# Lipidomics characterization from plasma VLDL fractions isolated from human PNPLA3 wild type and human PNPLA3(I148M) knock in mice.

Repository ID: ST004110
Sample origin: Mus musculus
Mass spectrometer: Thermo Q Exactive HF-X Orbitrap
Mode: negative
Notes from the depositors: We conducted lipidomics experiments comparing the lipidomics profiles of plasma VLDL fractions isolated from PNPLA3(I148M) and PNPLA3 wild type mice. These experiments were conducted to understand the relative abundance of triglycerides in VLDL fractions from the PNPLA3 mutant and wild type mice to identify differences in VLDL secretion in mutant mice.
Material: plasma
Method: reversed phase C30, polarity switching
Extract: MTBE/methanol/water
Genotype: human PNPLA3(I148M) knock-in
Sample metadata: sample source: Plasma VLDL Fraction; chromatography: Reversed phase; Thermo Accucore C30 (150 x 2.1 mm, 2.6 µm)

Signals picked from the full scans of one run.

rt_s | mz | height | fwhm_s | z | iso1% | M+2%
1279 | 550.8802 | 2.2e5 | 73 | - | - | -
1279 | 807.7807 | 9.6e4 | 17 | - | - | -
1279 | 677.6831 | 8.0e4 | 7 | - | - | -
1279 | 250.1606 | 1.1e5 | 23 | - | - | -
1279 | 468.4510 | 6.7e4 | 5 | - | - | -
1279 | 246.1213 | 6.6e4 | 5 | - | - | -
1279 | 312.9191 | 6.4e4 | 4 | - | - | -
1280 | 772.9587 | 2.2e5 | 80 | - | - | -
1280 | 248.8265 | 9.8e4 | 7 | - | - | -
1280 | 202.9179 | 9.2e4 | 77 | - | - | -
1281 | 567.5372 | 9.6e4 | 39 | - | - | -
1281 | 606.8492 | 8.9e4 | 25 | - | - | -
1281 | 457.1670 | 8.3e4 | 9 | - | - | -
1281 | 482.4666 | 6.6e4 | 9 | - | - | -
1282 | 594.9637 | 9.7e4 | 7 | - | - | -
1283 | 346.8723 | 2.3e5 | 12 | - | - | -
1283 | 262.0754 | 1.4e5 | 22 | - | - | -
1283 | 620.8647 | 1.2e5 | 16 | - | - | -
1283 | 572.8880 | 1.1e5 | 17 | - | - | -
1283 | 317.9656 | 1.0e5 | 39 | - | - | -
1283 | 586.9037 | 1.0e5 | 15 | - | - | -
1283 | 594.5917 | 8.3e4 | 19 | - | - | -
1283 | 460.8918 | 7.8e4 | 33 | - | - | -
1283 | 608.6080 | 7.4e4 | 12 | - | - | -
1283 | 229.1084 | 6.0e4 | 6 | - | - | -
1285 | 333.9386 | 7.7e4 | 6 | - | - | -
1286 | 539.5055 | 1.1e5 | 17 | - | - | -
1286 | 375.1645 | 9.5e4 | 33 | - | - | -
1286 | 622.8618 | 7.9e4 | 8 | - | - | -
1287 | 507.2076 | 1.6e5 | 57 | - | - | -
1287 | 276.1035 | 8.0e4 | 5 | - | - | -
1287 | 677.6823 | 7.9e4 | 7 | - | - | -
1287 | 568.8919 | 6.9e4 | 6 | - | - | -
1287 | 756.9459 | 8.8e4 | 14 | - | - | -
1287 | 266.9104 | 8.5e4 | 17 | - | - | -
1287 | 763.6055 | 6.1e4 | 12 | - | - | -
1288 | 300.9763 | 8.9e4 | 19 | - | - | -
1288 | 246.9775 | 7.5e4 | 11 | - | - | -
1289 | 248.9494 | 2.2e5 | 12 | - | - | -
1289 | 427.1563 | 8.4e4 | 25 | - | - | -
1289 | 208.0495 | 7.9e4 | 11 | - | - | -
1289 | 618.8675 | 7.1e4 | 17 | - | - | -
1289 | 371.1689 | 6.9e4 | 8 | - | - | -
1289 | 400.1085 | 6.3e4 | 7 | - | - | -
1289 | 227.0928 | 6.3e4 | 9 | - | - | -
1290 | 570.8900 | 1.2e5 | 23 | - | - | -
1291 | 793.6303 | 9.7e4 | 19 | - | - | -
1291 | 713.6214 | 7.8e4 | 12 | - | - | -
1291 | 229.9159 | 6.2e4 | 7 | - | - | -
1292 | 236.9299 | 1.1e5 | 20 | - | - | -
1292 | 613.5666 | 7.7e4 | 6 | - | - | -
1292 | 399.1505 | 7.4e4 | 7 | - | - | -
1292 | 758.9430 | 6.9e4 | 5 | - | - | -
1292 | 604.8511 | 6.0e4 | 5 | - | - | -
1293 | 255.1096 | 7.5e4 | 7 | - | - | -
1295 | 504.8778 | 6.7e4 | 8 | - | - | -
1295 | 264.0950 | 6.1e4 | 11 | - | - | -
1295 | 588.8353 | 9.3e4 | 22 | - | - | -
1295 | 228.9940 | 9.0e4 | 17 | - | - | -
1295 | 243.0604 | 8.6e4 | 38 | - | - | -
1295 | 237.0877 | 8.4e4 | 11 | - | - | -
1295 | 275.1369 | 7.2e4 | 7 | - | - | -
1295 | 553.8803 | 6.1e4 | 4 | - | - | -
1296 | 468.9420 | 2.4e5 | 15 | - | - | -
1296 | 224.9490 | 1.7e5 | 31 | - | - | -
1296 | 535.9357 | 9.0e4 | 15 | - | - | -
1296 | 401.9260 | 8.9e4 | 12 | - | - | -
1296 | 421.9427 | 8.7e4 | 11 | - | - | -
1296 | 780.7528 | 8.2e4 | 17 | - | - | -
1296 | 598.5486 | 7.7e4 | 7 | - | - | -
1296 | 323.0362 | 6.5e4 | 11 | - | - | -
1297 | 315.1429 | 1.0e5 | 32 | - | - | -
1297 | 358.0863 | 1.0e5 | 12 | - | - | -
1297 | 333.9384 | 8.2e4 | 10 | - | - | -
1297 | 246.1212 | 6.4e4 | 6 | - | - | -
1298 | 248.9366 | 1.5e5 | 8 | - | - | -
1298 | 492.8563 | 1.3e5 | 62 | - | - | -
1298 | 814.6024 | 1.3e5 | 38 | - | - | -
1298 | 286.1161 | 1.1e5 | 24 | - | - | -
1298 | 346.9974 | 1.0e5 | 27 | - | - | -
1298 | 317.9657 | 1.0e5 | 5 | - | - | -
1298 | 585.5351 | 9.0e4 | 13 | - | - | -
1298 | 494.8526 | 8.7e4 | 18 | - | - | -
1298 | 286.0269 | 7.4e4 | 7 | - | - | -
1298 | 301.0768 | 7.2e4 | 8 | - | - | -
1299 | 506.8971 | 2.6e5 | 18 | - | - | -
1299 | 690.9557 | 2.2e5 | 102 | - | - | -
1299 | 500.9067 | 1.5e5 | 40 | - | - | -
1299 | 542.8552 | 1.0e5 | 10 | - | - | -
1299 | 241.1443 | 7.2e4 | 11 | - | - | -
1299 | 227.1151 | 6.9e4 | 5 | - | - | -
1299 | 460.8923 | 6.7e4 | 8 | - | - | -
1300 | 854.9612 | 1.2e5 | 11 | - | - | -
1300 | 578.8704 | 8.7e4 | 9 | - | - | -
1300 | 249.0231 | 8.5e4 | 4 | - | - | -
1301 | 594.9639 | 1.1e5 | 18 | - | - | -
1301 | 212.9877 | 1.1e5 | 12 | - | - | -
1301 | 315.1035 | 1.0e5 | 11 | - | - | -
1301 | 249.1201 | 9.8e4 | 14 | - | - | -
1302 | 308.9163 | 9.8e4 | 16 | - | - | -
1302 | 557.5035 | 9.8e4 | 44 | - | - | -
1302 | 249.1498 | 9.6e4 | 8 | - | - | -
1302 | 446.9064 | 9.5e4 | 23 | - | - | -
1302 | 707.6944 | 7.1e4 | 11 | - | - | -
1302 | 385.9392 | 2.2e5 | 19 | - | - | -
1302 | 236.1056 | 1.4e5 | 15 | - | - | -
1302 | 608.6080 | 9.2e4 | 7 | - | - | -
1302 | 396.8916 | 8.6e4 | 14 | - | - | -
1302 | 710.6498 | 7.8e4 | 9 | - | - | -
1302 | 489.9298 | 7.1e4 | 6 | - | - | -
1302 | 304.1266 | 6.7e4 | 13 | - | - | -
1303 | 249.0017 | 2.5e5 | 10 | - | - | -
1303 | 249.2137 | 1.1e5 | 43 | - | - | -
1303 | 752.7216 | 1.1e5 | 40 | - | - | -
1303 | 221.1544 | 1.1e5 | 10 | - | - | -
1303 | 269.1402 | 1.0e5 | 14 | - | - | -
1303 | 681.6401 | 9.1e4 | 11 | - | - | -
1303 | 490.8588 | 9.0e4 | 10 | - | - | -
1303 | 277.1445 | 8.1e4 | 7 | - | - | -
1303 | 613.5658 | 8.0e4 | 10 | - | - | -
1303 | 208.0494 | 6.3e4 | 6 | - | - | -
1303 | 474.9080 | 6.0e4 | 4 | - | - | -
1304 | 249.0091 | 1.5e5 | 11 | - | - | -
1304 | 329.1585 | 1.3e5 | 20 | - | - | -
1304 | 482.4665 | 9.3e4 | 10 | - | - | -
1304 | 534.8666 | 9.1e4 | 9 | - | - | -
1304 | 246.1211 | 7.7e4 | 7 | - | - | -
1304 | 553.5026 | 7.2e4 | 11 | - | - | -
1304 | 471.1468 | 7.1e4 | 4 | - | - | -
1304 | 697.6611 | 6.3e4 | 9 | - | - | -
1305 | 626.5808 | 7.9e4 | 17 | - | - | -
1305 | 536.8852 | 7.6e4 | 11 | - | - | -
1305 | 229.9375 | 7.1e4 | 8 | - | - | -
1305 | 282.0875 | 6.7e4 | 10 | - | - | -
1305 | 532.9321 | 6.3e4 | 8 | - | - | -
1306 | 253.0891 | 1.4e5 | 10 | - | - | -
1306 | 570.8902 | 7.3e4 | 8 | - | - | -
1306 | 356.9789 | 6.3e4 | 4 | - | - | -
1307 | 572.8882 | 1.1e5 | 11 | - | - | -
1307 | 212.9107 | 8.5e4 | 9 | - | - | -
1308 | 246.9775 | 8.0e4 | 13 | - | - | -
1309 | 636.6393 | 1.0e5 | 5 | - | - | -
1309 | 262.0750 | 8.9e4 | 6 | - | - | -
1310 | 798.6072 | 1.1e5 | 21 | - | - | -
1310 | 544.9674 | 9.2e4 | 26 | - | - | -
1310 | 705.7138 | 7.0e4 | 8 | - | - | -
1310 | 485.1622 | 9.6e4 | 11 | - | - | -
1311 | 556.8715 | 1.2e5 | 56 | - | - | -
1311 | 262.1237 | 8.8e4 | 18 | - | - | -
1311 | 606.8490 | 8.5e4 | 6 | - | - | -
1311 | 586.9037 | 8.0e4 | 11 | - | - | -
1312 | 247.0941 | 1.1e5 | 77 | - | - | -
1312 | 269.1400 | 9.4e4 | 5 | - | - | -
1313 | 807.7807 | 9.9e4 | 29 | - | - | -
1313 | 557.5036 | 7.9e4 | 5 | - | - | -
1314 | 554.8742 | 2.3e5 | 29 | - | - | -
1314 | 365.1351 | 1.0e5 | 21 | - | - | -
1315 | 529.4727 | 1.1e5 | 32 | - | - | -
1315 | 262.9895 | 9.5e4 | 23 | - | - | -
1315 | 317.9656 | 8.8e4 | 11 | - | - | -
1316 | 413.0908 | 1.9e5 | 91 | - | - | -
1316 | 301.0768 | 1.8e5 | 6 | - | - | -
1316 | 344.0909 | 1.7e5 | 14 | - | - | -
1316 | 535.9355 | 1.6e5 | 5 | - | - | -
1316 | 333.9384 | 1.5e5 | 9 | - | - | -
1316 | 578.8699 | 1.5e5 | 9 | - | - | -
1316 | 383.3533 | 1.4e5 | 13 | - | - | -
1316 | 710.6505 | 1.2e5 | 6 | - | - | -
1316 | 244.1067 | 1.1e5 | 49 | - | - | -
1316 | 227.1151 | 1.1e5 | 6 | - | - | -
1316 | 727.6004 | 9.5e4 | 8 | - | - | -
1316 | 393.1300 | 8.9e4 | 7 | - | - | -
1316 | 435.8949 | 8.5e4 | 5 | - | - | -
1316 | 472.9126 | 7.7e4 | 15 | - | - | -
1317 | 346.9977 | 2.6e5 | 5 | - | - | -
1317 | 237.0759 | 2.6e5 | 8 | - | - | -
1317 | 396.8913 | 2.6e5 | 6 | - | - | -
1317 | 399.9602 | 2.4e5 | 9 | - | - | -
1317 | 593.5887 | 2.1e5 | 15 | 1 | 39 | -
1317 | 317.0822 | 2.1e5 | 6 | - | - | -
1317 | 467.9480 | 1.9e5 | 7 | 2 | 60 | -
1317 | 510.8822 | 1.8e5 | 9 | - | - | -
1317 | 623.5996 | 1.7e5 | 8 | - | - | -
1317 | 279.0098 | 1.7e5 | 6 | - | - | -
1317 | 294.9531 | 1.6e5 | 8 | - | - | -
1317 | 421.9424 | 1.5e5 | 7 | - | - | -
1317 | 321.9443 | 1.5e5 | 5 | - | - | -
1317 | 286.0272 | 1.3e5 | 8 | - | - | -
1317 | 362.9417 | 1.3e5 | 7 | - | - | -
1317 | 650.6552 | 1.2e5 | 10 | - | - | -
1317 | 358.0860 | 1.2e5 | 25 | - | - | -
1317 | 208.0725 | 1.2e5 | 7 | - | - | -
1317 | 298.1165 | 1.1e5 | 8 | - | - | -
1317 | 470.9729 | 9.8e4 | 5 | - | - | -
1317 | 264.0955 | 9.8e4 | 9 | - | - | -
1317 | 1011.8725 | 9.7e4 | 9 | - | - | -
1317 | 375.1643 | 9.6e4 | 11 | - | - | -
1317 | 280.9668 | 9.4e4 | 6 | - | - | -
1317 | 315.1424 | 9.1e4 | 14 | - | - | -
1317 | 530.9340 | 8.8e4 | 10 | - | - | -
1317 | 407.1460 | 8.7e4 | 5 | - | - | -
1317 | 377.1351 | 8.4e4 | 11 | - | - | -
1317 | 538.9607 | 8.2e4 | 5 | - | - | -
1317 | 341.1586 | 8.0e4 | 11 | - | - | -
1317 | 247.7949 | 7.9e4 | 11 | - | - | -
1317 | 568.8914 | 7.2e4 | 12 | - | - | -
1317 | 355.0874 | 2.6e5 | 7 | - | - | -
1317 | 204.9701 | 2.5e5 | 6 | - | - | -
1317 | 607.6046 | 2.4e5 | 12 | 1 | 53 | -
1317 | 238.9318 | 2.3e5 | 8 | - | - | -
1317 | 287.0696 | 2.2e5 | 10 | - | - | -
1317 | 663.6676 | 1.9e5 | 6 | - | - | -
1317 | 428.1015 | 1.9e5 | 16 | - | - | -
1317 | 301.1156 | 1.8e5 | 7 | - | - | -
1317 | 300.0817 | 1.8e5 | 8 | - | - | -
1317 | 401.9260 | 1.7e5 | 11 | - | - | -
1317 | 677.6831 | 1.6e5 | 5 | 1 | 67 | -
1317 | 278.1110 | 1.5e5 | 12 | - | - | -
1317 | 227.0283 | 1.5e5 | 18 | - | - | -
1317 | 400.1093 | 1.4e5 | 11 | - | - | -
1317 | 446.9064 | 1.3e5 | 10 | - | - | -
1317 | 440.4197 | 1.3e5 | 15 | - | - | -
1317 | 402.9854 | 1.3e5 | 8 | - | - | -
1317 | 341.1083 | 1.3e5 | 5 | - | - | -
1317 | 542.4863 | 1.3e5 | 37 | - | - | -
1317 | 414.9852 | 1.2e5 | 5 | - | - | -
1317 | 357.2283 | 1.2e5 | 9 | - | - | -
1317 | 510.4979 | 1.2e5 | 14 | - | - | -
1317 | 567.5372 | 1.2e5 | 16 | - | - | -
1317 | 364.8781 | 1.2e5 | 5 | - | - | -
1317 | 315.0821 | 1.1e5 | 78 | - | - | -
1317 | 636.6391 | 1.1e5 | 10 | - | - | -
1317 | 293.1029 | 1.0e5 | 20 | - | - | -
1317 | 208.0494 | 1.0e5 | 8 | - | - | -
1317 | 400.9100 | 9.4e4 | 4 | - | - | -
1317 | 580.5775 | 9.4e4 | 8 | - | - | -
1317 | 524.5133 | 8.9e4 | 11 | - | - | -
1317 | 457.1669 | 7.3e4 | 10 | - | - | -
1318 | 290.1194 | 2.3e5 | 27 | - | - | -
1318 | 442.8948 | 2.2e5 | 7 | - | - | -
1318 | 224.9468 | 2.0e5 | 27 | - | - | -
1318 | 308.9165 | 1.8e5 | 7 | - | - | -
1318 | 285.9675 | 1.7e5 | 5 | - | - | -
1318 | 540.8586 | 1.6e5 | 9 | - | - | -
1318 | 691.6981 | 1.6e5 | 11 | - | - | -
1318 | 386.1300 | 1.4e5 | 22 | - | - | -
1318 | 303.1318 | 1.4e5 | 15 | - | - | -
1318 | 343.9261 | 1.4e5 | 4 | - | - | -
1318 | 376.9041 | 1.3e5 | 10 | - | - | -
1318 | 213.0991 | 1.3e5 | 18 | - | - | -
1318 | 737.5809 | 1.2e5 | 29 | - | - | -
1318 | 715.6152 | 1.2e5 | 6 | - | - | -
1318 | 525.4710 | 1.1e5 | 71 | - | - | -
1318 | 439.8893 | 1.1e5 | 25 | - | - | -
1318 | 236.9297 | 1.1e5 | 35 | - | - | -
1318 | 385.1350 | 1.0e5 | 6 | - | - | -
1318 | 274.9766 | 1.0e5 | 8 | - | - | -
1318 | 246.1211 | 9.8e4 | 15 | - | - | -
1318 | 258.1214 | 9.7e4 | 6 | - | - | -
1318 | 469.9145 | 9.4e4 | 5 | - | - | -
1318 | 402.8852 | 9.2e4 | 7 | - | - | -
1318 | 600.8544 | 7.8e4 | 7 | - | - | -
1319 | 248.9493 | 2.4e5 | 10 | - | - | -
1319 | 253.0890 | 1.8e5 | 8 | - | - | -
1319 | 357.0776 | 1.2e5 | 19 | - | - | -
1319 | 489.9302 | 9.6e4 | 6 | - | - | -
1319 | 286.1161 | 9.2e4 | 23 | - | - | -
1320 | 653.6090 | 1.1e5 | 56 | - | - | -
1320 | 588.8356 | 9.3e4 | 4 | - | - | -
1320 | 282.0873 | 8.9e4 | 7 | - | - | -
1320 | 559.4406 | 7.5e4 | 14 | - | - | -
1320 | 472.4077 | 6.0e4 | 6 | - | - | -
1322 | 863.8431 | 1.2e5 | 21 | - | - | -
1322 | 276.1038 | 1.1e5 | 35 | - | - | -
1322 | 613.5675 | 9.8e4 | 13 | - | - | -
1322 | 231.0486 | 8.0e4 | 6 | - | - | -
1322 | 598.5495 | 7.9e4 | 9 | - | - | -
1323 | 300.9763 | 1.6e5 | 19 | - | - | -
1323 | 854.9612 | 1.3e5 | 35 | - | - | -
1323 | 460.8919 | 9.2e4 | 9 | - | - | -
1323 | 836.8140 | 8.7e4 | 5 | - | - | -
1323 | 534.8668 | 6.8e4 | 7 | - | - | -
1323 | 570.8907 | 6.5e4 | 5 | - | - | -
1324 | 494.8532 | 8.5e4 | 16 | - | - | -
1324 | 372.1266 | 8.1e4 | 6 | - | - | -
1324 | 390.8707 | 7.7e4 | 8 | - | - | -
1325 | 543.0272 | 2.6e5 | 15 | - | - | -
1325 | 696.6588 | 1.9e5 | 54 | - | - | -
1325 | 248.7301 | 1.5e5 | 9 | - | - | -
1325 | 249.2196 | 9.1e4 | 4 | - | - | -
1326 | 212.9104 | 1.5e5 | 4 | - | - | -
1326 | 793.6298 | 1.1e5 | 16 | - | - | -
1326 | 808.7845 | 9.9e4 | 12 | - | - | -
1326 | 780.7528 | 9.8e4 | 6 | - | - | -
1326 | 544.9673 | 8.6e4 | 10 | - | - | -
1326 | 228.9053 | 8.5e4 | 8 | - | - | -
1326 | 362.8761 | 8.4e4 | 14 | - | - | -
1326 | 293.1029 | 8.3e4 | 5 | - | - | -
1326 | 277.1446 | 6.6e4 | 7 | - | - | -
1326 | 471.9431 | 6.6e4 | 5 | - | - | -
1327 | 385.1348 | 9.7e4 | 5 | - | - | -
1327 | 249.2135 | 8.9e4 | 8 | - | - | -
1327 | 506.8731 | 7.9e4 | 16 | - | - | -
1327 | 247.7946 | 7.4e4 | 11 | - | - | -
1328 | 249.0233 | 1.3e5 | 8 | - | - | -
1328 | 229.9374 | 8.8e4 | 15 | - | - | -
1328 | 315.1035 | 8.7e4 | 11 | - | - | -
1328 | 202.9179 | 8.6e4 | 13 | - | - | -
1329 | 345.9832 | 7.9e4 | 8 | - | - | -
1329 | 572.8879 | 7.5e4 | 11 | - | - | -
1329 | 427.1567 | 6.1e4 | 8 | - | - | -
1329 | 229.1071 | 6.0e4 | 6 | - | - | -
1330 | 522.9120 | 1.1e5 | 19 | - | - | -
1330 | 230.0415 | 8.8e4 | 11 | - | - | -
1330 | 215.1281 | 6.9e4 | 11 | - | - | -
1330 | 584.9056 | 6.7e4 | 9 | - | - | -
1331 | 553.5030 | 1.1e5 | 7 | - | - | -
1332 | 428.9639 | 2.1e5 | 17 | - | - | -
1332 | 807.7814 | 1.5e5 | 12 | - | - | -
1332 | 384.9486 | 1.1e5 | 12 | - | - | -
1332 | 836.8154 | 8.0e4 | 5 | - | - | -
1332 | 269.1399 | 1.1e5 | 6 | - | - | -
1333 | 514.9217 | 1.2e5 | 35 | - | - | -
1333 | 798.6081 | 9.6e4 | 9 | - | - | -
1333 | 357.2246 | 7.9e4 | 10 | - | - | -
1333 | 626.5809 | 7.5e4 | 7 | - | - | -
1335 | 224.9485 | 1.9e5 | 13 | - | - | -
1335 | 529.4725 | 1.1e5 | 13 | - | - | -
1336 | 569.5143 | 2.4e5 | 235 | - | - | -
1336 | 852.9644 | 1.6e5 | 17 | - | - | -
1336 | 304.1265 | 1.3e5 | 8 | - | - | -
1336 | 585.5351 | 9.6e4 | 21 | - | - | -
1336 | 486.9521 | 6.9e4 | 12 | - | - | -
1337 | 705.7146 | 1.8e5 | 11 | - | - | -
1337 | 835.8122 | 1.4e5 | 19 | - | - | -
1337 | 249.1180 | 1.1e5 | 128 | - | - | -
1337 | 294.0977 | 1.0e5 | 15 | - | - | -
1337 | 341.1589 | 9.2e4 | 8 | - | - | -
1337 | 727.6015 | 8.5e4 | 8 | - | - | -
1337 | 514.8939 | 8.3e4 | 5 | - | - | -
1338 | 663.6677 | 2.4e5 | 9 | - | - | -
1338 | 212.9876 | 2.2e5 | 8 | - | - | -
1338 | 511.4737 | 2.2e5 | 20 | - | - | -
1338 | 403.0932 | 2.0e5 | 116 | - | - | -
1338 | 344.0910 | 1.9e5 | 9 | - | - | -
1338 | 579.5729 | 1.8e5 | 10 | 1 | 53 | -
1338 | 743.5962 | 1.7e5 | 21 | 1 | 62 | -
1338 | 510.8824 | 1.7e5 | 12 | - | - | -
1338 | 314.1090 | 1.7e5 | 10 | - | - | -
1338 | 273.1206 | 1.6e5 | 26 | - | - | -
1338 | 665.6471 | 1.6e5 | 5 | - | - | -
1338 | 277.0714 | 1.5e5 | 9 | - | - | -
1338 | 578.8699 | 1.3e5 | 11 | - | - | -
1338 | 343.9261 | 1.3e5 | 6 | - | - | -
1338 | 469.9139 | 1.2e5 | 5 | - | - | -
1338 | 510.4978 | 1.2e5 | 17 | - | - | -
1338 | 255.1100 | 1.1e5 | 17 | - | - | -
1338 | 466.9451 | 1.1e5 | 12 | - | - | -
1338 | 276.1037 | 1.1e5 | 23 | - | - | -
1338 | 470.9725 | 1.1e5 | 6 | - | - | -
1338 | 400.9099 | 1.1e5 | 12 | - | - | -
1338 | 594.5923 | 1.0e5 | 7 | - | - | -
1338 | 262.9895 | 1.0e5 | 11 | - | - | -
1338 | 323.0363 | 9.8e4 | 18 | - | - | -
1338 | 715.6142 | 9.6e4 | 12 | - | - | -
1338 | 692.7022 | 7.8e4 | 4 | - | - | -
1339 | 551.5417 | 2.6e5 | 8 | - | - | -
1339 | 649.6519 | 2.6e5 | 9 | 1 | 58 | -
1339 | 679.6626 | 2.6e5 | 9 | 1 | 55 | -
1339 | 346.9975 | 2.3e5 | 5 | - | - | -
1339 | 321.9440 | 2.3e5 | 5 | - | - | -
1339 | 483.4428 | 2.2e5 | 12 | - | - | -
1339 | 651.6309 | 2.2e5 | 7 | - | - | -
1339 | 333.9386 | 2.0e5 | 6 | - | - | -
1339 | 285.9673 | 2.0e5 | 4 | - | - | -
1339 | 467.9484 | 1.9e5 | 6 | 2 | 87 | -
1339 | 253.0891 | 1.8e5 | 11 | - | - | -
1339 | 396.8916 | 1.6e5 | 7 | - | - | -
1339 | 357.0775 | 1.6e5 | 5 | - | - | -
1339 | 535.9359 | 1.6e5 | 6 | - | - | -
1339 | 735.7250 | 1.5e5 | 13 | - | - | -
1339 | 595.5686 | 1.5e5 | 12 | - | - | -
1339 | 402.9851 | 1.5e5 | 10 | - | - | -
1339 | 334.9979 | 1.4e5 | 13 | - | - | -
1339 | 608.6084 | 1.4e5 | 12 | - | - | -
1339 | 524.5134 | 1.4e5 | 7 | - | - | -
1339 | 279.0097 | 1.4e5 | 7 | - | - | -
1339 | 301.0769 | 1.4e5 | 13 | - | - | -
1339 | 293.1028 | 1.3e5 | 10 | - | - | -
1339 | 274.9767 | 1.2e5 | 20 | - | - | -
1339 | 308.9164 | 1.2e5 | 4 | - | - | -
1339 | 400.1090 | 1.2e5 | 9 | - | - | -
1339 | 1011.8731 | 1.1e5 | 7 | - | - | -
1339 | 300.1316 | 1.1e5 | 8 | - | - | -
1339 | 356.9792 | 1.1e5 | 9 | - | - | -
1339 | 208.0493 | 1.0e5 | 7 | - | - | -
1339 | 208.0725 | 1.0e5 | 23 | - | - | -
1339 | 371.1689 | 1.0e5 | 21 | - | - | -
1339 | 402.8852 | 1.0e5 | 8 | - | - | -
1339 | 747.7620 | 1.0e5 | 4 | - | - | -
